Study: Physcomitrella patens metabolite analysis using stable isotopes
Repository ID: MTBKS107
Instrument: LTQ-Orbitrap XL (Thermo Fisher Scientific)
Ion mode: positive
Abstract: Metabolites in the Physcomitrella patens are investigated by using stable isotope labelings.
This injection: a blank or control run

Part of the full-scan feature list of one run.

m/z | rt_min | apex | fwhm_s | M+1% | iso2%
268.212 | 3.56 | 3.6e3 | 38 | - | -
217.957 | 3.61 | 1.5e4 | 222 | - | -
141.961 | 3.61 | 4.1e3 | 86 | - | -
319.188 | 3.65 | 3.9e3 | 115 | - | -
578.148 | 3.65 | 3.8e3 | 25 | - | -
185.117 | 3.65 | 3.8e3 | 36 | - | -
189.962 | 3.65 | 3.4e3 | 38 | - | -
188.615 | 3.65 | 3.2e3 | 273 | - | -
280.936 | 3.69 | 4.7e3 | 414 | - | -
237.186 | 3.69 | 3.7e3 | 148 | - | -
263.865 | 3.69 | 3.3e3 | 18 | - | -
206.118 | 3.69 | 3.2e3 | 79 | - | -
578.254 | 3.73 | 5.9e3 | 15 | - | -
315.093 | 3.73 | 5.2e3 | 204 | - | -
217.999 | 3.73 | 4.4e3 | 28 | - | -
617.324 | 3.73 | 4.2e3 | 127 | - | -
324.069 | 3.73 | 3.8e3 | 46 | - | -
370.204 | 3.73 | 3.7e3 | 13 | - | -
455.232 | 3.73 | 3.6e3 | 36 | - | -
304.176 | 3.73 | 3.4e3 | 30 | - | -
901.294 | 3.73 | 3.4e3 | 69 | - | -
258.206 | 3.73 | 3.3e3 | 46 | - | -
389.112 | 3.78 | 1.3e4 | 115 | - | -
332.120 | 3.78 | 1.2e4 | 28 | - | -
579.130 | 3.78 | 1.1e4 | 234 | - | -
224.948 | 3.78 | 6.5e3 | 92 | - | -
224.063 | 3.78 | 6.1e3 | 150 | - | -
465.377 | 3.78 | 3.4e3 | 178 | - | -
204.985 | 3.82 | 1.2e4 | 380 | - | -
209.194 | 3.82 | 3.9e3 | 210 | - | -
228.986 | 3.82 | 3.7e3 | 15 | - | -
217.162 | 3.82 | 3.3e3 | 61 | - | -
288.217 | 3.82 | 3.3e3 | 87 | - | -
222.951 | 3.86 | 1.3e4 | 301 | - | -
578.292 | 3.86 | 4.6e3 | 26 | - | -
102.034 | 3.86 | 3.5e3 | 28 | - | -
559.293 | 3.86 | 3.3e3 | 48 | - | -
581.127 | 3.90 | 4.0e3 | 20 | - | -
241.002 | 3.90 | 3.7e3 | 46 | - | -
479.283 | 3.95 | 1.2e4 | 263 | - | -
195.091 | 3.95 | 7.9e3 | 56 | - | -
232.976 | 3.95 | 7.3e3 | 92 | - | -
451.238 | 3.95 | 3.5e3 | 66 | - | -
670.368 | 3.95 | 3.1e3 | 23 | - | -
154.116 | 3.99 | 6.5e3 | 69 | - | -
262.177 | 3.99 | 5.1e3 | 48 | - | -
535.296 | 3.99 | 4.6e3 | 171 | - | -
156.123 | 3.99 | 3.6e3 | 18 | - | -
234.985 | 4.03 | 5.3e3 | 345 | - | -
211.952 | 4.03 | 3.3e3 | 28 | - | -
332.905 | 4.07 | 3.9e3 | 43 | - | -
743.196 | 4.07 | 3.8e3 | 145 | - | -
563.286 | 4.12 | 3.3e3 | 92 | - | -
523.117 | 4.12 | 3.1e3 | 31 | - | -
560.318 | 4.16 | 9.0e3 | 207 | - | -
208.980 | 4.16 | 5.8e3 | 333 | - | -
696.361 | 4.16 | 4.8e3 | 128 | - | -
182.989 | 4.16 | 4.5e3 | 28 | - | -
232.988 | 4.16 | 3.6e3 | 31 | - | -
903.291 | 4.16 | 3.2e3 | 38 | - | -
508.277 | 4.20 | 3.8e3 | 258 | - | -
141.961 | 4.20 | 3.8e3 | 26 | - | -
262.179 | 4.20 | 3.6e3 | 15 | - | -
279.126 | 4.20 | 3.5e3 | 31 | - | -
372.200 | 4.20 | 3.2e3 | 122 | - | -
101.060 | 4.24 | 3.5e3 | 26 | - | -
244.191 | 4.24 | 3.1e3 | 23 | - | -
111.020 | 4.24 | 3.1e3 | 26 | - | -
687.184 | 4.29 | 6.7e3 | 229 | - | -
590.305 | 4.29 | 4.9e3 | 224 | - | -
194.139 | 4.29 | 4.0e3 | 74 | - | -
232.974 | 4.33 | 6.1e3 | 84 | - | -
198.111 | 4.37 | 5.6e3 | 77 | - | -
262.167 | 4.37 | 4.3e3 | 20 | - | -
874.275 | 4.37 | 4.1e3 | 43 | - | -
133.927 | 4.37 | 3.8e3 | 23 | - | -
286.274 | 4.37 | 3.4e3 | 64 | - | -
224.149 | 4.37 | 3.4e3 | 56 | - | -
669.364 | 4.41 | 1.4e4 | 181 | - | -
788.425 | 4.41 | 3.8e3 | 107 | - | -
200.978 | 4.41 | 3.5e3 | 36 | - | -
322.259 | 4.41 | 3.2e3 | 13 | - | -
725.377 | 4.41 | 3.2e3 | 28 | - | -
578.405 | 4.50 | 5.0e3 | 33 | - | -
168.123 | 4.50 | 3.5e3 | 151 | - | -
298.238 | 4.50 | 3.5e3 | 38 | - | -
815.215 | 4.50 | 3.4e3 | 159 | - | -
176.959 | 4.54 | 4.8e3 | 233 | - | -
290.997 | 4.54 | 3.6e3 | 18 | - | -
778.422 | 4.58 | 6.8e3 | 59 | - | -
209.006 | 4.58 | 4.6e3 | 174 | - | -
167.055 | 4.58 | 4.4e3 | 117 | - | -
751.403 | 4.58 | 4.3e3 | 49 | - | -
253.220 | 4.58 | 3.5e3 | 20 | - | -
228.986 | 4.58 | 3.4e3 | 51 | - | -
280.007 | 4.58 | 3.3e3 | 10 | - | -
195.084 | 4.63 | 1.2e4 | 20 | - | -
232.985 | 4.63 | 8.3e3 | 59 | - | -
205.143 | 4.67 | 3.3e3 | 15 | - | -
142.976 | 4.71 | 1.5e4 | 10 | - | -
271.917 | 4.71 | 1.3e4 | 18 | - | -
151.035 | 4.71 | 1.2e4 | 13 | - | -
232.022 | 4.71 | 9.7e3 | 280 | - | -
102.034 | 4.71 | 7.8e3 | 10 | - | -
694.366 | 4.71 | 4.6e3 | 74 | - | -
176.921 | 4.71 | 4.4e3 | 46 | - | -
293.038 | 4.71 | 3.2e3 | 54 | - | -
657.226 | 4.71 | 3.2e3 | 51 | - | -
386.034 | 4.75 | 8.8e3 | 303 | - | -
194.042 | 4.80 | 7.7e3 | 329 | - | -
617.323 | 4.80 | 4.2e3 | 31 | - | -
633.146 | 4.80 | 4.1e3 | 92 | - | -
294.207 | 4.80 | 3.6e3 | 13 | - | -
833.242 | 4.80 | 3.5e3 | 115 | - | -
348.347 | 4.80 | 3.3e3 | 56 | - | -
244.191 | 4.80 | 3.3e3 | 46 | - | -
752.396 | 4.84 | 4.4e3 | 171 | - | -
578.378 | 4.84 | 4.1e3 | 33 | - | -
141.952 | 4.84 | 4.0e3 | 23 | - | -
288.217 | 4.84 | 3.2e3 | 33 | - | -
141.955 | 4.88 | 4.2e3 | 49 | - | -
862.270 | 4.88 | 3.6e3 | 33 | - | -
251.050 | 4.93 | 7.2e3 | 179 | - | -
262.177 | 4.93 | 5.6e3 | 28 | - | -
337.884 | 4.93 | 5.3e3 | 280 | - | -
559.293 | 4.93 | 4.2e3 | 90 | - | -
454.261 | 4.93 | 3.4e3 | 49 | - | -
282.228 | 4.93 | 3.4e3 | 10 | - | -
606.149 | 4.93 | 3.2e3 | 36 | - | -
642.346 | 4.97 | 1.5e4 | 217 | - | -
536.289 | 4.97 | 4.8e3 | 340 | - | -
286.274 | 4.97 | 4.0e3 | 26 | - | -
465.377 | 4.97 | 3.7e3 | 79 | - | -
788.424 | 5.01 | 3.9e3 | 28 | - | -
284.267 | 5.01 | 3.5e3 | 18 | - | -
311.030 | 5.01 | 3.3e3 | 26 | - | -
371.223 | 5.05 | 3.4e3 | 20 | - | -
111.020 | 5.10 | 4.6e3 | 77 | - | -
254.969 | 5.10 | 4.5e3 | 130 | - | -
876.272 | 5.10 | 4.2e3 | 163 | - | -
578.301 | 5.10 | 3.9e3 | 23 | - | -
297.243 | 5.10 | 3.6e3 | 28 | - | -
393.292 | 5.10 | 3.5e3 | 28 | - | -
276.970 | 5.14 | 8.8e3 | 275 | - | -
662.162 | 5.14 | 4.4e3 | 140 | - | -
874.275 | 5.14 | 3.3e3 | 31 | - | -
159.964 | 5.14 | 3.1e3 | 23 | - | -
154.121 | 5.18 | 6.0e3 | 28 | - | -
340.010 | 5.18 | 3.6e3 | 18 | - | -
199.169 | 5.18 | 3.3e3 | 28 | - | -
159.102 | 5.27 | 3.5e3 | 77 | - | -
259.941 | 5.31 | 1.5e4 | 10 | - | -
239.096 | 5.31 | 1.1e4 | 13 | - | -
325.220 | 5.31 | 6.0e3 | 513 | - | -
216.159 | 5.31 | 4.5e3 | 508 | - | -
347.150 | 5.31 | 4.3e3 | 10 | - | -
189.962 | 5.31 | 3.8e3 | 128 | - | -
536.238 | 5.31 | 3.3e3 | 13 | - | -
232.984 | 5.35 | 1.3e4 | 23 | - | -
195.091 | 5.35 | 1.1e4 | 41 | - | -
141.961 | 5.35 | 7.3e3 | 18 | - | -
182.988 | 5.35 | 6.7e3 | 59 | - | -
232.987 | 5.35 | 5.2e3 | 44 | - | -
252.048 | 5.35 | 4.4e3 | 177 | - | -
752.345 | 5.35 | 4.4e3 | 15 | - | -
671.311 | 5.35 | 4.1e3 | 23 | - | -
269.211 | 5.35 | 3.6e3 | 72 | - | -
253.220 | 5.35 | 3.4e3 | 23 | - | -
779.364 | 5.39 | 7.1e3 | 23 | - | -
141.952 | 5.39 | 3.6e3 | 18 | - | -
395.981 | 5.39 | 3.4e3 | 26 | - | -
451.238 | 5.39 | 3.4e3 | 64 | - | -
157.159 | 5.44 | 5.0e3 | 227 | - | -
288.181 | 5.44 | 3.9e3 | 128 | - | -
833.241 | 5.44 | 3.7e3 | 31 | - | -
199.133 | 5.44 | 3.3e3 | 33 | - | -
262.178 | 5.44 | 3.3e3 | 79 | - | -
196.038 | 5.48 | 6.4e3 | 205 | - | -
280.007 | 5.48 | 3.7e3 | 23 | - | -
874.275 | 5.52 | 3.4e3 | 49 | - | -
190.144 | 5.52 | 3.1e3 | 36 | - | -
262.166 | 5.57 | 5.5e3 | 38 | - | -
302.233 | 5.57 | 3.4e3 | 23 | - | -
178.028 | 5.61 | 1.6e4 | 238 | - | -
262.160 | 5.61 | 3.7e3 | 15 | - | -
130.966 | 5.61 | 3.3e3 | 67 | - | -
391.151 | 5.61 | 3.1e3 | 43 | - | -
443.215 | 5.65 | 6.2e3 | 240 | - | -
219.031 | 5.65 | 5.1e3 | 530 | - | -
752.395 | 5.65 | 3.9e3 | 100 | - | -
206.118 | 5.65 | 3.6e3 | 51 | - | -
232.991 | 5.65 | 3.2e3 | 20 | - | -
428.236 | 5.69 | 7.9e3 | 379 | - | -
150.014 | 5.69 | 4.5e3 | 255 | - | -
617.324 | 5.69 | 3.8e3 | 97 | - | -
242.139 | 5.69 | 3.2e3 | 20 | - | -
255.030 | 5.74 | 7.9e3 | 164 | - | -
578.402 | 5.74 | 4.2e3 | 20 | - | -
388.045 | 5.74 | 3.9e3 | 33 | - | -
912.468 | 5.74 | 3.4e3 | 38 | - | -
641.353 | 5.78 | 4.1e3 | 161 | - | -
169.122 | 5.78 | 3.9e3 | 151 | - | -
271.227 | 5.78 | 3.3e3 | 136 | - | -
455.232 | 5.78 | 3.3e3 | 105 | - | -
346.207 | 5.78 | 3.3e3 | 46 | - | -
266.196 | 5.78 | 3.3e3 | 26 | - | -
175.036 | 5.78 | 3.2e3 | 46 | - | -
133.927 | 5.82 | 3.7e3 | 51 | - | -
260.975 | 5.86 | 1.7e4 | 273 | - | -
371.223 | 5.86 | 3.7e3 | 51 | - | -
195.093 | 5.91 | 6.7e3 | 10 | - | -
229.032 | 5.91 | 3.6e3 | 64 | - | -
523.095 | 5.91 | 3.6e3 | 31 | - | -
338.001 | 5.91 | 3.5e3 | 25 | - | -
279.126 | 5.95 | 4.0e3 | 169 | - | -
222.037 | 5.95 | 3.8e3 | 282 | - | -
210.170 | 5.95 | 3.7e3 | 197 | - | -
163.000 | 5.95 | 3.3e3 | 23 | - | -
322.259 | 5.95 | 3.2e3 | 74 | - | -
194.139 | 5.95 | 3.1e3 | 82 | - | -
577.133 | 5.99 | 1.1e4 | 227 | - | -
276.217 | 6.03 | 3.3e3 | 36 | - | -
230.175 | 6.08 | 4.8e3 | 371 | - | -
304.176 | 6.12 | 3.7e3 | 95 | - | -
347.298 | 6.12 | 3.5e3 | 31 | - | -
392.356 | 6.16 | 6.4e3 | 480 | - | -
506.311 | 6.16 | 3.3e3 | 28 | - | -
185.154 | 6.16 | 3.2e3 | 13 | - | -
251.054 | 6.21 | 5.3e3 | 166 | - | -
297.243 | 6.21 | 3.6e3 | 59 | - | -
224.149 | 6.21 | 3.4e3 | 38 | - | -
388.045 | 6.21 | 3.1e3 | 15 | - | -
195.084 | 6.25 | 9.7e3 | 49 | - | -
163.940 | 6.25 | 9.5e3 | 210 | - | -
322.238 | 6.25 | 8.1e3 | 380 | - | -
232.975 | 6.25 | 7.5e3 | 26 | - | -
788.425 | 6.25 | 5.1e3 | 338 | - | -
141.956 | 6.25 | 4.9e3 | 72 | - | -
316.285 | 6.25 | 4.9e3 | 349 | - | -
111.117 | 6.25 | 3.8e3 | 115 | - | -
370.205 | 6.25 | 3.1e3 | 13 | - | -
371.229 | 6.29 | 1.1e4 | 333 | - | -
194.941 | 6.29 | 1.0e4 | 164 | - | -
334.332 | 6.29 | 4.3e3 | 338 | - | -
159.102 | 6.29 | 4.0e3 | 36 | - | -
242.175 | 6.29 | 3.7e3 | 100 | - | -
227.201 | 6.29 | 3.5e3 | 102 | - | -
327.008 | 6.33 | 3.9e3 | 207 | - | -
804.415 | 6.33 | 3.6e3 | 15 | - | -
219.949 | 6.42 | 1.5e4 | 187 | - | -
195.091 | 6.42 | 1.4e4 | 69 | - | -
232.984 | 6.42 | 1.3e4 | 18 | - | -
578.235 | 6.42 | 5.6e3 | 31 | - | -
189.958 | 6.42 | 3.9e3 | 118 | - | -
248.186 | 6.42 | 3.2e3 | 28 | - | -
277.009 | 6.46 | 4.1e3 | 131 | - | -
189.962 | 6.46 | 3.2e3 | 49 | - | -
555.176 | 6.46 | 3.2e3 | 36 | - | -
136.953 | 6.55 | 7.1e3 | 136 | - | -
133.927 | 6.55 | 3.7e3 | 46 | - | -
751.403 | 6.59 | 4.2e3 | 243 | - | -
145.122 | 6.59 | 4.1e3 | 158 | - | -
324.069 | 6.59 | 3.6e3 | 149 | - | -
206.118 | 6.59 | 3.3e3 | 23 | - | -
195.079 | 6.59 | 3.2e3 | 15 | - | -
694.366 | 6.63 | 5.6e3 | 97 | - | -
297.015 | 6.63 | 5.5e3 | 182 | - | -
141.091 | 6.63 | 5.2e3 | 601 | - | -
578.636 | 6.63 | 5.2e3 | 26 | - | -
207.969 | 6.63 | 4.0e3 | 74 | - | -
874.275 | 6.63 | 4.0e3 | 44 | - | -
535.296 | 6.63 | 3.9e3 | 51 | - | -
527.089 | 6.63 | 3.6e3 | 36 | - | -
135.945 | 6.68 | 8.9e3 | 240 | - | -
255.988 | 6.68 | 7.6e3 | 85 | - | -
146.938 | 6.68 | 7.3e3 | 77 | - | -
696.361 | 6.68 | 4.0e3 | 100 | - | -
712.206 | 6.68 | 3.7e3 | 51 | - | -
901.294 | 6.68 | 3.5e3 | 13 | - | -
134.987 | 6.72 | 7.6e3 | 207 | - | -
195.094 | 6.72 | 3.9e3 | 18 | - | -
388.045 | 6.72 | 3.3e3 | 33 | - | -
321.012 | 6.72 | 3.3e3 | 72 | - | -
355.074 | 6.76 | 6.6e3 | 76 | - | -
198.104 | 6.76 | 4.2e3 | 87 | - | -
578.562 | 6.76 | 4.1e3 | 28 | - | -
590.305 | 6.80 | 4.3e3 | 102 | - | -
563.286 | 6.80 | 3.8e3 | 33 | - | -
506.311 | 6.80 | 3.5e3 | 38 | - | -
232.191 | 6.80 | 3.5e3 | 149 | - | -
804.415 | 6.80 | 3.4e3 | 18 | - | -
344.219 | 6.80 | 3.2e3 | 44 | - | -
496.099 | 6.85 | 3.7e3 | 269 | - | -
314.305 | 6.85 | 3.1e3 | 33 | - | -
245.045 | 6.89 | 1.6e4 | 159 | - | -
633.146 | 6.89 | 4.9e3 | 102 | - | -
578.513 | 6.89 | 3.8e3 | 28 | - | -
662.162 | 6.89 | 3.6e3 | 100 | - | -
258.206 | 6.89 | 3.5e3 | 322 | - | -
268.212 | 6.89 | 3.5e3 | 31 | - | -
454.261 | 6.89 | 3.4e3 | 97 | - | -
293.038 | 6.89 | 3.3e3 | 31 | - | -
151.112 | 6.89 | 3.2e3 | 13 | - | -
181.011 | 6.93 | 1.1e4 | 189 | - | -
127.112 | 6.93 | 5.2e3 | 56 | - | -
232.986 | 6.93 | 4.0e3 | 39 | - | -
196.097 | 6.93 | 4.0e3 | 131 | - | -
181.122 | 6.93 | 3.4e3 | 13 | - | -
187.959 | 6.97 | 4.5e3 | 41 | - | -
263.865 | 6.97 | 3.8e3 | 18 | - | -
578.449 | 6.97 | 3.4e3 | 68 | - | -
578.480 | 7.06 | 4.3e3 | 28 | - | -
348.347 | 7.06 | 3.7e3 | 148 | - | -
237.959 | 7.10 | 8.8e3 | 30 | - | -
190.995 | 7.10 | 8.2e3 | 225 | - | -
193.989 | 7.10 | 7.0e3 | 15 | - | -
198.107 | 7.10 | 6.7e3 | 27 | - | -
101.060 | 7.10 | 4.8e3 | 166 | - | -
346.943 | 7.10 | 4.7e3 | 28 | - | -
269.211 | 7.10 | 4.2e3 | 89 | - | -
221.984 | 7.10 | 4.1e3 | 22 | - | -
271.227 | 7.10 | 4.0e3 | 63 | - | -
213.149 | 7.10 | 3.8e3 | 33 | - | -
320.316 | 7.10 | 3.6e3 | 56 | - | -
199.169 | 7.10 | 3.5e3 | 33 | - | -
344.316 | 7.10 | 3.5e3 | 23 | - | -
283.263 | 7.14 | 1.8e4 | 717 | - | -
205.969 | 7.14 | 1.6e4 | 25 | - | -
190.988 | 7.14 | 1.2e4 | 25 | - | -
218.983 | 7.14 | 8.9e3 | 17 | - | -
173.978 | 7.14 | 8.4e3 | 22 | - | -
142.966 | 7.14 | 8.0e3 | 20 | - | -
246.996 | 7.14 | 7.2e3 | 45 | - | -
127.979 | 7.14 | 7.0e3 | 30 | - | -
178.964 | 7.14 | 6.4e3 | 20 | - | -
195.094 | 7.14 | 6.1e3 | 43 | - | -
444.405 | 7.14 | 6.1e3 | 148 | - | -
163.061 | 7.14 | 6.0e3 | 17 | - | -
186.981 | 7.14 | 5.4e3 | 223 | - | -
300.253 | 7.14 | 5.0e3 | 441 | - | -
126.971 | 7.14 | 5.0e3 | 25 | - | -
176.929 | 7.14 | 4.8e3 | 181 | - | -
365.152 | 7.14 | 4.8e3 | 22 | - | -
294.228 | 7.14 | 4.4e3 | 218 | - | -
150.058 | 7.14 | 4.1e3 | 217 | - | -
188.621 | 7.14 | 3.6e3 | 362 | - | -
194.139 | 7.14 | 3.5e3 | 58 | - | -
188.647 | 7.14 | 3.1e3 | 117 | - | -
187.964 | 7.19 | 1.7e4 | 38 | - | -
391.151 | 7.19 | 1.6e4 | 20 | - | -
318.907 | 7.19 | 1.4e4 | 22 | - | -
255.232 | 7.19 | 1.4e4 | 678 | - | -
164.030 | 7.19 | 1.3e4 | 33 | - | -
211.097 | 7.19 | 1.1e4 | 61 | - | -
269.045 | 7.19 | 9.9e3 | 22 | - | -
328.321 | 7.19 | 9.3e3 | 632 | - | -
205.003 | 7.19 | 7.8e3 | 20 | - | -
181.029 | 7.19 | 7.6e3 | 20 | - | -
312.013 | 7.19 | 6.2e3 | 219 | - | -
1022.005 | 7.19 | 6.1e3 | 593 | - | -
169.977 | 7.19 | 5.3e3 | 20 | - | -
216.967 | 7.19 | 5.0e3 | 20 | - | -
111.020 | 7.19 | 4.9e3 | 84 | - | -
277.881 | 7.19 | 4.8e3 | 17 | - | -
195.096 | 7.19 | 4.5e3 | 38 | - | -
188.636 | 7.19 | 4.5e3 | 418 | - | -
187.960 | 7.19 | 4.5e3 | 17 | - | -
815.214 | 7.19 | 4.0e3 | 40 | - | -
188.624 | 7.19 | 4.0e3 | 387 | - | -
318.228 | 7.19 | 3.8e3 | 148 | - | -
289.237 | 7.19 | 3.8e3 | 61 | - | -
199.133 | 7.19 | 3.4e3 | 84 | - | -
230.946 | 7.19 | 3.2e3 | 15 | - | -
250.209 | 7.19 | 3.2e3 | 25 | - | -
300.087 | 7.23 | 9.0e3 | 25 | - | -
140.962 | 7.23 | 7.9e3 | 429 | - | -
419.182 | 7.23 | 7.6e3 | 20 | - | -
232.154 | 7.23 | 7.0e3 | 202 | - | -
346.093 | 7.23 | 6.2e3 | 17 | - | -
188.636 | 7.23 | 4.3e3 | 616 | - | -
188.638 | 7.23 | 4.2e3 | 374 | - | -
188.625 | 7.23 | 4.2e3 | 377 | - | -
188.627 | 7.23 | 4.2e3 | 486 | - | -
238.165 | 7.23 | 4.1e3 | 186 | - | -
578.334 | 7.23 | 4.0e3 | 28 | - | -
342.300 | 7.23 | 4.0e3 | 79 | - | -
188.639 | 7.23 | 3.9e3 | 156 | - | -
131.950 | 7.23 | 3.8e3 | 15 | - | -
188.619 | 7.23 | 3.8e3 | 317 | - | -
277.180 | 7.23 | 3.8e3 | 171 | - | -
188.644 | 7.23 | 3.8e3 | 191 | - | -
224.979 | 7.23 | 3.6e3 | 17 | - | -
188.627 | 7.23 | 3.6e3 | 533 | - | -
255.243 | 7.23 | 3.3e3 | 43 | - | -
164.985 | 7.27 | 7.3e3 | 30 | - | -
198.108 | 7.27 | 6.2e3 | 146 | - | -
155.030 | 7.27 | 5.9e3 | 20 | - | -
151.035 | 7.27 | 5.6e3 | 197 | - | -
214.988 | 7.27 | 5.6e3 | 27 | - | -
182.988 | 7.27 | 5.0e3 | 48 | - | -
